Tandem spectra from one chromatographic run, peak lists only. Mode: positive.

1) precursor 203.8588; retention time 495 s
peak_list <- data.frame(mz = c(97.042, 97.048, 97.055, 98.966, 98.972, 98.979, 102.118, 105.053, 107.087, 115.044, 117.062, 121.060, 125.097, 174.018),
  intensity = c(64, 85, 42, 73, 100, 67, 64, 61, 82, 100, 76, 55, 36, 73))

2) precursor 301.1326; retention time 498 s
peak_list <- data.frame(mz = c(102.060, 105.066, 107.074, 111.113, 131.048, 131.084, 136.075, 143.090, 148.984, 157.092, 159.064, 171.073, 174.093, 254.103),
  intensity = c(38, 67, 47, 37, 100, 86, 68, 56, 49, 58, 37, 81, 45, 39))

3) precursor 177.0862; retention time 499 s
peak_list <- data.frame(mz = c(102.048, 103.057, 105.040, 105.059, 105.085, 106.070, 107.047, 109.067, 116.061, 119.049, 120.084, 127.051, 129.071, 135.040),
  intensity = c(45, 67, 62, 88, 100, 64, 39, 54, 76, 39, 34, 34, 38, 75))

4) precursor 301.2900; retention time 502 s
peak_list <- data.frame(mz = c(107.080, 107.087, 125.104, 136.996, 148.117, 153.019, 159.112, 159.120, 159.128, 170.077, 184.130, 184.139, 200.104, 241.112),
  intensity = c(84, 74, 81, 74, 63, 67, 74, 100, 88, 72, 74, 91, 67, 67))

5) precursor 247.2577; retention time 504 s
peak_list <- data.frame(mz = c(95.044, 102.131, 103.051, 103.057, 105.059, 105.066, 105.072, 105.079, 117.062, 117.069, 117.076, 119.049, 119.056, 120.063),
  intensity = c(45, 45, 55, 62, 54, 100, 100, 66, 56, 89, 74, 45, 47, 46))

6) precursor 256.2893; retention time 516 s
peak_list <- data.frame(mz = c(95.081, 95.088, 97.061, 99.073, 99.080, 99.086, 105.066, 115.016, 130.990, 130.997, 192.083, 192.091, 195.096, 195.105),
  intensity = c(55, 40, 41, 62, 100, 69, 47, 52, 43, 40, 53, 43, 57, 41))

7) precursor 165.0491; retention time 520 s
peak_list <- data.frame(mz = c(103.057, 107.047, 121.060, 152.023),
  intensity = c(66, 100, 81, 94))

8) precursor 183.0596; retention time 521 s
peak_list <- data.frame(mz = c(99.948, 99.954, 99.960, 102.125, 109.028, 116.972, 119.077, 132.082, 151.046, 156.067),
  intensity = c(18, 24, 15, 100, 31, 20, 21, 23, 18, 22))

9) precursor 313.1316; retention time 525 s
peak_list <- data.frame(mz = c(102.125, 105.066, 119.098, 129.063, 131.084, 133.070, 135.070, 143.090, 149.046, 149.132, 155.084, 187.107, 193.229, 207.027),
  intensity = c(100, 21, 19, 14, 15, 18, 20, 17, 20, 17, 14, 15, 22, 19))

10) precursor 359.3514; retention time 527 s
peak_list <- data.frame(mz = c(105.027, 105.033, 107.074, 107.080, 109.087, 110.098, 110.105, 111.073, 127.073, 135.077, 150.095, 150.103, 163.070, 203.071),
  intensity = c(86, 72, 72, 91, 63, 89, 100, 60, 65, 65, 98, 82, 79, 79))

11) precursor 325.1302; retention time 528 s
peak_list <- data.frame(mz = c(102.080, 102.131, 107.087, 108.015, 109.094, 121.095, 123.081, 131.077, 133.113, 163.070, 163.110, 179.132, 201.157, 262.184),
  intensity = c(80, 57, 72, 65, 100, 52, 87, 70, 96, 54, 89, 98, 78, 57))

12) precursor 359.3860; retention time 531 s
peak_list <- data.frame(mz = c(105.066, 107.080, 108.088, 109.087, 135.077, 137.018, 148.094, 159.088, 160.075, 175.142, 177.089, 178.096, 187.046, 199.072),
  intensity = c(76, 100, 40, 73, 44, 35, 33, 40, 72, 61, 68, 35, 39, 97))

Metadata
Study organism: Fungi
Instrument: micrOTOF
Study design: Crude extracts of fungal strains isolated from the root endosphere of various plant species across Europe were profiled by UPLC-HR-ESI-MS/MS for chemotaxonomy. Each run is a different strain grown in pure culture, so there is no designed comparison between conditions.
Preparation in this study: Crude extracts of fungal pure cultures analysed by UPLC-HR-ESI-MS/MS on a micrOTOF instrument.
Material: crude extract of pure culture
Setting: root endosphere of plants, Europe
Method: UPLC-HR-ESI-MS/MS micrOTOF
Title: Metabolomics-based chemotaxonomy of root endophytic fungi - UPLC-HR-ESI-MS/MS dataset
Repository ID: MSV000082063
